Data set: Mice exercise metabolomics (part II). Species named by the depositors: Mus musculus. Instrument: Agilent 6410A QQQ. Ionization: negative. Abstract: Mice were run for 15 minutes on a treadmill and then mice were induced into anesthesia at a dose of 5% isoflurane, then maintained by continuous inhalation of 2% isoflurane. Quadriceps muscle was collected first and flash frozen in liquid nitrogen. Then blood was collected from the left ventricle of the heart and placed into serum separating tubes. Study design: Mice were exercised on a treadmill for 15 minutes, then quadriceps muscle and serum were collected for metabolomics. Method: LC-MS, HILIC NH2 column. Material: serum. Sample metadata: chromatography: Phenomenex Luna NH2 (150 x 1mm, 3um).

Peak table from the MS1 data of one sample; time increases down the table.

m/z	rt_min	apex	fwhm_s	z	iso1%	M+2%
197.042	21.71	8.1e2	30	-	-	-
314.909	21.73	1.8e3	24	-	-	-
311.915	21.73	1.6e3	17	-	-	-
283.266	21.75	1.7e3	28	-	-	-
372.972	21.75	1.0e3	29	-	-	-
171.142	21.75	8.0e2	11	-	-	-
380.914	21.75	7.5e2	12	-	-	-
116.967	21.75	7.3e2	10	-	-	-
518.856	21.76	8.5e2	12	-	-	-
219.851	21.78	8.6e2	11	-	-	-
475.849	21.78	8.0e2	27	-	-	-
287.917	21.80	2.1e3	8	-	-	-
173.962	21.80	1.7e3	10	-	-	-
162.844	21.80	1.6e3	11	-	-	-
199.810	21.80	9.3e2	15	-	-	-
352.866	21.80	7.4e2	6	-	-	-
350.872	21.81	7.5e2	8	-	-	-
214.918	21.83	1.9e3	21	-	-	-
196.911	21.83	1.4e3	10	-	-	-
338.907	21.83	1.2e3	8	-	-	-
372.976	21.83	7.8e2	10	-	-	-
378.993	21.83	6.9e2	33	-	-	-
194.916	21.85	1.2e3	8	-	-	-
313.911	21.86	1.2e3	30	-	-	-
414.881	21.86	1.1e3	12	-	-	-
289.916	21.86	9.9e2	10	-	-	-
257.927	21.88	2.0e3	59	-	-	-
249.041	21.90	1.4e3	27	-	-	-
439.876	21.91	9.1e2	21	-	-	-
209.936	21.93	1.7e3	18	-	-	-
160.844	21.93	1.6e3	30	-	-	-
248.972	21.93	1.4e3	8	-	-	-
193.056	21.93	9.0e2	16	-	-	-
199.805	21.93	8.9e2	9	-	-	-
329.924	21.93	8.4e2	23	-	-	-
350.859	21.95	8.2e2	12	-	-	-
221.843	21.95	6.9e2	31	-	-	-
318.886	21.96	7.8e2	14	-	-	-
195.813	21.98	1.6e3	27	-	-	-
440.871	21.98	1.4e3	7	-	-	-
